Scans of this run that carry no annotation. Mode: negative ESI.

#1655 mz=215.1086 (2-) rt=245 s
strong (>30%): 122.893 125.872 166.992 186.897 194.988 195.005 218.968
medium (5-30%): 52.672 60.634 63.261 84.460 126.041 128.994 157.862 168.886 173.082 218.948 223.574

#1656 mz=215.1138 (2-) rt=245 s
strong (>30%): 60.991 122.893 125.872 128.994 157.863 166.992 186.897 194.988
medium (5-30%): 60.988 61.454 70.050 80.023 107.463 147.005 195.006

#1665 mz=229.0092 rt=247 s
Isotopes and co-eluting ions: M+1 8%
strong (>30%): 229.009

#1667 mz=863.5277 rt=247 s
strong (>30%): 196.866 201.873 213.014

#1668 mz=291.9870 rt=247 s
strong (>30%): 228.025 291.987
weak (<5%): 69.990 126.144 141.897

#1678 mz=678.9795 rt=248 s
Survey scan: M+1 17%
strong (>30%): 166.993 217.048
medium (5-30%): 154.990 297.698

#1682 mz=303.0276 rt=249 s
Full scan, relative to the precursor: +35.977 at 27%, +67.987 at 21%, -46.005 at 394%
strong (>30%): 216.990 217.159 257.021 282.983
medium (5-30%): 79.956 254.987 262.994 275.078

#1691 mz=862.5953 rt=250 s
strong (>30%): 152.803 213.013

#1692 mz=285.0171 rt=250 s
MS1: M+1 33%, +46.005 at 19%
strong (>30%): 257.022
medium (5-30%): 178.992 216.989 244.985 256.991 264.991

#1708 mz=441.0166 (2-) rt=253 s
strong (>30%): 215.688 441.017
medium (5-30%): 60.811 96.959 165.173
weak (<5%): 81.485 94.784 145.634 185.900 194.153

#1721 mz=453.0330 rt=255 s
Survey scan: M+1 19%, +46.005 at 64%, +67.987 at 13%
strong (>30%): 213.014 453.035
medium (5-30%): 60.987 96.122 126.880 143.010 302.192 363.234 364.978 406.361 412.985

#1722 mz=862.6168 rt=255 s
strong (>30%): 213.014 215.268
medium (5-30%): 189.888 302.233 307.097 435.025

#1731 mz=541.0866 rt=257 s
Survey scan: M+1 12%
strong (>30%): 213.014 218.947 497.097
medium (5-30%): 58.896 71.998 106.095 128.013 195.023 353.836 427.927

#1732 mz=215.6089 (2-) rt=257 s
strong (>30%): 125.873 157.863 166.992 194.988
medium (5-30%): 58.815 60.986 64.424 81.249 122.893 128.995 133.233 171.203 186.898 195.005 231.015

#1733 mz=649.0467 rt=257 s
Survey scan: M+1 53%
strong (>30%): 649.045
medium (5-30%): 54.002 60.985 61.045 196.131 260.042 435.023

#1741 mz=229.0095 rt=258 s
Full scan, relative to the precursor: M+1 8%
strong (>30%): 229.009

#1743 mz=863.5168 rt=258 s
strong (>30%): 60.983 134.917 136.173 213.014 302.235 333.783 524.881 675.491 696.721

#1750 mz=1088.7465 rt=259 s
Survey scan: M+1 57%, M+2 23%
strong (>30%): 91.034 143.118 155.082 186.125 197.130 256.204 335.207 418.883 700.034 706.173 788.671 893.620 1088.748

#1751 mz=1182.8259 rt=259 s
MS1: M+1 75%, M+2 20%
strong (>30%): 302.240 343.195 344.809 532.111 552.668 617.098 706.233 1017.559

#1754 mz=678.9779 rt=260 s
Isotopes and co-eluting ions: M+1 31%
strong (>30%): 166.992 217.060
medium (5-30%): 60.710 72.241 72.573 110.652 126.594 404.880

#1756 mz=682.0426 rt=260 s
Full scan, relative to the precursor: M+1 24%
strong (>30%): 56.906 60.983 213.014 228.965 241.765 453.031 617.989

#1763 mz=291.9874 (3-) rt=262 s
strong (>30%): 228.025 291.987
medium (5-30%): 217.183
weak (<5%): 61.051 73.231 81.879 149.387 181.453 217.158 228.001 269.823 843.585

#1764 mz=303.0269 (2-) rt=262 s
strong (>30%): 215.327 216.990 257.022
medium (5-30%): 60.864 61.887 66.554 102.305 125.169 127.979 162.602 166.992 200.136 254.985 258.821 282.978

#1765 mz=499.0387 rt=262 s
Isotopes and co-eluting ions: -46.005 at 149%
strong (>30%): 453.031
medium (5-30%): 213.014 216.113

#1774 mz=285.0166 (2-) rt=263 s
strong (>30%): 257.021
medium (5-30%): 53.952 54.851 60.686 61.644 161.019 192.379 216.989 217.449 224.847 224.997 244.983 264.990

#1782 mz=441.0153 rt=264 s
strong (>30%): 441.017
medium (5-30%): 96.959 302.234
weak (<5%): 250.871

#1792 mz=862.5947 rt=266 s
strong (>30%): 65.947 213.014 218.951 218.972 655.726 738.703

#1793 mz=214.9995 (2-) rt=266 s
strong (>30%): 122.893 125.872 128.994 166.992 186.897 194.987 195.006 218.963
medium (5-30%): 51.086 60.635 110.010 120.892

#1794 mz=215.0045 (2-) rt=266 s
strong (>30%): 122.893 125.872 166.992 186.897 194.987
medium (5-30%): 59.689 61.987 73.493 116.994 128.994 157.862 167.006 168.886 195.005 218.943 218.964

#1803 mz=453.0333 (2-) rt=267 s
strong (>30%): 213.014 453.035
medium (5-30%): 55.734 60.507 60.989 60.992 77.446 130.721 143.010 173.959 224.113 239.011 262.486 302.238 409.415 446.049

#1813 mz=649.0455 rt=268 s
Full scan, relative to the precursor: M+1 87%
strong (>30%): 218.955 435.022 649.047
medium (5-30%): 155.811 239.834 408.039

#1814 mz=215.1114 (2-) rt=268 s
strong (>30%): 122.893 125.872 166.992 186.898 194.987
medium (5-30%): 61.987 84.049 96.959 123.869 128.996 173.034 175.000 195.006 198.092 210.520 218.939 218.960 232.187

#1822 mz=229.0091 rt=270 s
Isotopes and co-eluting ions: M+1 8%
strong (>30%): 229.009

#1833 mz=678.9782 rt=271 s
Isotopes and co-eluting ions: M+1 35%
strong (>30%): 166.992
medium (5-30%): 60.984 60.987 81.882 89.048 211.039 247.299 418.837 475.070 513.800 604.347

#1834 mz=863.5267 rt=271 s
strong (>30%): 60.983 63.948 152.959 213.013 850.074

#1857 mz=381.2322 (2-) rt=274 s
strong (>30%): 96.959 381.232
medium (5-30%): 60.795 215.840 215.866 340.985 360.992
weak (<5%): 54.586 56.627 63.401 81.022 126.881 128.878 136.315 182.398 221.914 284.961 401.506

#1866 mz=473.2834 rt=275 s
strong (>30%): 214.799 473.283
medium (5-30%): 60.991 205.159 302.192
weak (<5%): 276.850

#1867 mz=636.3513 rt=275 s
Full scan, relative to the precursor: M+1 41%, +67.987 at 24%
strong (>30%): 74.052 112.985 136.933 232.827

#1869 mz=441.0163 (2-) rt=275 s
strong (>30%): 96.959 215.786 441.018
medium (5-30%): 238.212 257.995 314.985 397.144
weak (<5%): 59.351 175.489

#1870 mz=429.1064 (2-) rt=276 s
strong (>30%): 125.872 126.880 215.783 429.106
medium (5-30%): 56.272 57.526 59.277 60.803 63.439 69.063 71.290 72.424 131.634 131.905 157.862 176.406 185.667 331.989

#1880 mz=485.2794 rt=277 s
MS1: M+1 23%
strong (>30%): 96.959 485.279
medium (5-30%): 60.986 60.989 143.143 302.238 464.985

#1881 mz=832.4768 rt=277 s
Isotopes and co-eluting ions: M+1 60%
strong (>30%): 60.987 96.992 279.949 362.174 389.409 403.973 573.377

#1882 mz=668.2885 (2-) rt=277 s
strong (>30%): 60.983 60.986 65.024 78.958 82.916 121.440 183.702 193.011 518.535

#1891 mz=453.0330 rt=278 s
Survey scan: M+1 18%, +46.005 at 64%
strong (>30%): 213.014 453.036
medium (5-30%): 88.916 88.934 143.011 189.988 215.905 320.056 347.339 384.343 418.680

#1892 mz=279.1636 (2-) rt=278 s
strong (>30%): 96.959 279.163
medium (5-30%): 215.813
weak (<5%): 54.577 60.800 70.846 79.411 105.602 110.496 132.138 158.214 173.378 215.838 218.986 238.993 258.998

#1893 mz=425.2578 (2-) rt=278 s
strong (>30%): 96.959 214.875 425.258
medium (5-30%): 60.972 72.755 173.133 231.432 302.236

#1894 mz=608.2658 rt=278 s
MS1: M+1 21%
strong (>30%): 78.958 210.053 214.866 224.069
medium (5-30%): 60.970 120.023 134.007 214.981 283.262 314.011 564.277

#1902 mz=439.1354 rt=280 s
strong (>30%): 60.988 122.893 148.910 395.146
medium (5-30%): 96.959 203.964 303.232 378.989 399.004

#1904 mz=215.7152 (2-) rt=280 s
strong (>30%): 60.633 62.900 77.640 80.345 96.960 114.185 125.872 133.648 164.997 166.992 167.010 178.852 194.988 197.849 218.934 218.955

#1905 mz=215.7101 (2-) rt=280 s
strong (>30%): 125.873 166.992 188.231 194.987 195.007 218.284
medium (5-30%): 52.701 61.349 117.295

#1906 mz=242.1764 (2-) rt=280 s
strong (>30%): 181.159 225.149 242.176
medium (5-30%): 218.271 222.999 224.165
weak (<5%): 52.984 60.654 72.414 78.958 91.326 125.122 133.546 139.363 160.479 168.044 196.136 202.993

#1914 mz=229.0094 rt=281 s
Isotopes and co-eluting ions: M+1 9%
strong (>30%): 229.009

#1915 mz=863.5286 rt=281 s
strong (>30%): 60.987 60.990 213.014 253.268 302.186 401.680

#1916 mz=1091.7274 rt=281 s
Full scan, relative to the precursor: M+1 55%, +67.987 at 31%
strong (>30%): 283.264 508.338
medium (5-30%): 302.243 343.374 556.336 624.487 707.032 802.834

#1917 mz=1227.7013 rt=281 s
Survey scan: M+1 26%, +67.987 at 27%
strong (>30%): 215.108
medium (5-30%): 112.985 180.978 259.788

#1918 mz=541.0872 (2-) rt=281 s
strong (>30%): 213.014 215.103 497.096
medium (5-30%): 54.373 60.070 60.459 60.900 71.926 205.541 274.890 312.294 337.135 353.905 532.891 536.376

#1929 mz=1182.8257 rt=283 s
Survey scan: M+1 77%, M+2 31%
strong (>30%): 95.337 103.187 269.462 366.620 687.390 712.616 1152.869

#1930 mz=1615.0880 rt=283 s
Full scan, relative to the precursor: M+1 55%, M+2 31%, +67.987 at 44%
strong (>30%): 283.264 302.191 508.342
medium (5-30%): 215.963 277.230 302.737 557.934 712.722 888.640

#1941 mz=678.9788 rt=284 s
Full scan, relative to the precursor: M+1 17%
strong (>30%): 166.992
medium (5-30%): 184.173 370.907 397.323

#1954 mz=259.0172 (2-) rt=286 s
strong (>30%): 259.018
medium (5-30%): 143.011 213.014 239.014
weak (<5%): 60.667 95.736 152.335 154.992 163.017 164.168 189.016 192.989 211.016 217.914 217.935 218.988 238.988 257.003

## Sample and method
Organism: Mus musculus
Acquired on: Thermo Q Exactive HF-X Orbitrap
Material: liver
Extract: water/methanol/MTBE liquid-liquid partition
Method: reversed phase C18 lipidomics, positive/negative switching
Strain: C57BL/6J
Genotype: p53 K316P mutant
This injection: chromatography: Reversed phase; Acquity BEH C18 (100 x 2.1mm, 1.7um)
Dataset: p53 K316P mutation results in increased liver triglyceride levels and increased rates of de novo lipogenesis.
